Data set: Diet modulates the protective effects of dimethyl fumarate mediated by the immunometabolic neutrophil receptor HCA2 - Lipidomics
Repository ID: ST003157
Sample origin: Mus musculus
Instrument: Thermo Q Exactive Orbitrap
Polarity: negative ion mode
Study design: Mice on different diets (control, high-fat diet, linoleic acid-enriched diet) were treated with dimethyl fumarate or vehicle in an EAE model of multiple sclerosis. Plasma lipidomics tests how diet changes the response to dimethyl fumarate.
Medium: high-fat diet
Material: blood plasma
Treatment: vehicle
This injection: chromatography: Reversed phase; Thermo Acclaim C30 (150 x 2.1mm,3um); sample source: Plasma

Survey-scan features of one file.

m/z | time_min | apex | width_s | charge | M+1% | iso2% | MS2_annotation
842.676 | 13.91 | 1.4e6 | 13 | - | - | - |
888.683 | 13.91 | 8.3e5 | 13 | 1 | 58 | 18 |
778.580 | 14.01 | 2.7e6 | 16 | 1 | 51 | 14 | C45H81NO7P-
816.661 | 14.09 | 1.2e6 | 12 | - | - | - |
817.649 | 14.14 | 1.7e6 | 19 | 1 | 49 | 12 | SM 39:1;O2, C44H89N2O6P [M+HCOO]-
802.580 | 14.21 | 1.5e6 | 11 | 1 | 51 | - |
846.628 | 14.21 | 9.8e5 | 20 | 1 | 52 | 16 |
838.601 | 14.27 | 1.4e6 | 14 | 1 | 52 | 16 |
854.596 | 14.36 | 1.0e6 | 9 | 1 | 54 | - |
804.582 | 14.36 | 1.0e6 | 9 | 1 | 46 | - |
529.464 | 14.44 | 1.3e7 | 11 | 1 | 39 | 8 |
780.595 | 14.44 | 3.9e6 | 11 | 1 | 51 | 13 |
843.663 | 14.54 | 3.3e6 | 19 | 1 | 52 | 16 | SM 41:2;O2, C46H91N2O6P [M+HCOO]-
846.670 | 14.54 | 2.2e6 | 12 | 1 | 53 | 16 |
800.665 | 14.54 | 1.8e6 | 12 | 1 | 51 | 14 |
728.563 | 14.54 | 1.2e6 | 17 | 1 | 47 | - |
766.542 | 14.54 | 8.6e5 | 12 | 1 | 49 | 12 |
804.594 | 14.65 | 2.6e6 | 17 | 1 | 51 | - | C47H84NO7P [M-H]-
778.576 | 14.77 | 8.7e6 | 14 | 1 | 49 | - | C45H82NO7P [M-H]-
846.564 | 14.77 | 1.4e6 | 14 | 1 | 53 | - |
1197.612 | 14.77 | 1.0e6 | 24 | 1 | 65 | 21 |
993.651 | 14.81 | 4.6e6 | 18 | 1 | 60 | 21 |
1061.638 | 14.81 | 3.0e6 | 18 | 1 | 54 | 15 |
868.644 | 14.81 | 2.4e6 | 21 | 1 | 56 | 23 |
1129.625 | 14.81 | 1.5e6 | 24 | 1 | 61 | 21 |
1806.324 | 14.81 | 1.3e6 | 15 | 1 | 128 | 61 |
1874.310 | 14.81 | 8.7e5 | 15 | 1 | 117 | 69 |
857.676 | 14.86 | 9.0e7 | 18 | 1 | 54 | 16 | SM 42:2;O2, C47H93N2O6P [M+HCOO]-
1482.904 | 14.86 | 3.3e7 | 15 | 1 | 88 | 40 |
925.663 | 14.86 | 1.3e7 | 18 | 1 | 58 | 17 |
797.653 | 14.86 | 1.1e7 | 18 | 1 | 49 | 14 |
1670.351 | 14.86 | 2.8e6 | 15 | 1 | 118 | 57 |
1738.338 | 14.86 | 1.9e6 | 15 | 1 | 110 | 67 |
742.540 | 14.86 | 1.4e6 | 12 | 1 | 40 | - |
960.706 | 14.86 | 9.4e5 | 12 | 1 | 59 | - |
1170.290 | 14.86 | 8.8e5 | 12 | 2 | 115 | - |
871.693 | 14.86 | 8.8e5 | 12 | 1 | 64 | 24 | C49H96N2O8P-
1550.891 | 14.91 | 3.0e6 | 15 | 1 | 83 | 38 |
730.576 | 14.91 | 2.3e6 | 16 | 1 | 48 | 13 | C41H82NO7P [M-H]-
840.658 | 14.91 | 1.2e6 | 13 | 1 | 53 | - |
